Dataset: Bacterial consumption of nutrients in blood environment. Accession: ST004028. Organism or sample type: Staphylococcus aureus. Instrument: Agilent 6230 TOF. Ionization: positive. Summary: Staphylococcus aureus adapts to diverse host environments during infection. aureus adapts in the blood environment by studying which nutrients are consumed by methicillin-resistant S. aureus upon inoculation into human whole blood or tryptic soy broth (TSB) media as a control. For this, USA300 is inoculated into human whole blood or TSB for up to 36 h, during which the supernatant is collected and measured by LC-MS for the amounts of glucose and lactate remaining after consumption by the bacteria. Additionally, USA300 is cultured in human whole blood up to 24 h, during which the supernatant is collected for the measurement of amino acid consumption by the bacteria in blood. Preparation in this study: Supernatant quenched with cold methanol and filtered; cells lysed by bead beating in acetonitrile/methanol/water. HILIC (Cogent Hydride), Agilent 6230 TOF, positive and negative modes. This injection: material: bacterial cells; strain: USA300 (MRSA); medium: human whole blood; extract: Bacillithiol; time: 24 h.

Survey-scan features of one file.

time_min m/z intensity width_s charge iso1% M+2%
1.91 455.213 6.2e4 10 - - -
1.92 60.033 1.8e6 8 - - -
1.92 409.174 2.2e5 15 - - -
1.92 383.137 2.0e5 15 - - -
1.92 353.110 2.0e5 15 1 22 19
1.92 455.206 6.0e4 14 1 28 -
1.96 269.076 4.2e5 7 1 13 14
1.99 107.067 1.4e5 7 - - -
1.99 292.092 8.6e4 7 1 16 -
1.99 177.109 7.4e4 7 - - -
2.01 160.107 8.1e4 14 - - -
2.02 119.066 1.1e7 7 1 6 -
2.02 102.052 3.0e6 7 1 5 -
2.02 199.094 5.6e4 5 - - -
2.12 269.092 2.9e5 6 1 13 -
2.14 405.130 1.3e5 9 1 22 -
2.14 466.118 6.2e4 14 1 24 -
2.16 271.096 9.1e4 9 1 15 -
2.16 179.086 6.8e4 8 - - -
2.16 266.200 5.9e4 6 - - -
2.17 158.119 5.5e5 8 1 10 -
2.17 141.102 3.0e5 9 1 10 -
2.17 236.117 1.0e5 6 - - -
2.17 139.079 6.4e4 10 - - -
2.19 100.075 3.2e6 9 - - -
2.19 199.147 2.3e5 6 1 13 -
2.19 334.086 1.2e5 17 1 14 7
2.24 157.027 8.1e5 12 1 4 -
2.24 98.983 5.9e5 18 - - -
2.24 409.187 2.8e5 94 1 25 -
2.24 353.123 2.7e5 28 1 20 19
2.24 198.053 1.4e5 13 1 6 -
2.24 204.089 1.2e5 6 1 15 -
2.24 215.071 1.1e5 13 - - -
2.24 159.037 1.1e5 13 1 5 -
2.24 140.011 7.1e4 18 - - -
2.24 222.101 6.6e4 5 - - -
2.24 172.120 5.8e4 13 1 17 -
2.24 297.062 5.6e4 7 1 16 -
2.34 137.047 9.2e6 8 1 7 -
2.34 273.089 3.6e6 8 1 14 1
2.34 178.075 1.1e6 8 - - -
2.34 195.091 1.1e6 8 1 12 -
2.34 197.106 1.9e5 8 - - -
2.34 183.090 1.7e5 10 1 10 -
2.34 266.201 1.6e5 8 1 17 -
2.34 179.084 1.1e5 8 - - -
2.34 210.138 1.0e5 9 - - -
2.36 295.070 6.3e4 20 1 15 -
2.36 175.003 6.1e4 24 - - -
2.37 320.095 1.3e5 20 - - -
2.41 159.035 8.7e4 6 - - -
2.46 153.067 1.3e5 8 1 10 -
2.47 222.100 2.6e5 9 1 10 -
2.47 204.090 2.5e5 8 1 11 -
2.51 212.106 1.4e5 7 1 14 -
2.52 251.041 1.8e5 8 - - -
2.57 162.080 1.3e5 215 - - -
2.59 119.100 8.5e5 94 - - -
2.59 102.089 3.9e5 99 1 7 -
2.59 75.044 1.2e5 99 - - -
2.59 158.155 1.0e5 97 1 13 -
2.59 133.091 8.2e4 27 - - -
2.61 59.055 5.1e6 177 - - -
2.61 117.092 2.7e6 104 - - -
2.61 282.283 1.3e5 98 - - -
2.61 143.119 7.9e4 100 - - -
2.61 121.116 7.5e4 33 - - -
2.61 147.104 6.5e4 111 - - -
2.62 88.076 2.5e5 103 - - -
2.62 338.346 2.5e5 97 1 25 5
2.64 84.081 2.2e5 102 - - -
2.64 122.092 1.9e5 62 - - -
2.67 153.067 1.9e5 8 1 9 -
2.67 89.063 7.8e4 105 - - -
2.67 129.102 7.7e4 111 - - -
2.67 160.135 7.5e4 111 - - -
2.69 79.021 1.1e5 9 - - -
2.69 227.179 6.2e4 9 - - -
2.71 199.110 9.2e4 22 - - -
2.74 284.103 1.0e5 19 1 19 -
2.79 126.022 4.1e5 12 1 4 5
2.79 251.040 2.5e5 10 1 7 10
2.79 167.051 1.6e5 12 1 8 5
2.79 184.066 1.1e5 12 1 12 21
2.79 378.197 7.4e4 208 1 27 -
2.79 376.056 6.1e4 9 1 10 19
2.87 133.091 7.5e4 62 - - -
2.87 399.126 6.9e4 191 - - -
2.92 537.539 5.6e4 78 - - -
2.92 134.082 5.5e4 97 - - -
2.99 60.045 1.3e7 99 - - -
2.99 120.102 2.5e5 97 - - -
3.06 123.056 6.2e5 13 - - -
3.06 164.084 9.3e4 13 - - -
3.06 124.085 7.3e4 52 1 11 -
3.07 185.131 1.6e5 9 1 13 -
3.07 258.221 1.3e5 10 - - -
3.07 314.290 5.8e4 8 1 21 -
3.12 118.086 5.5e6 97 - - -
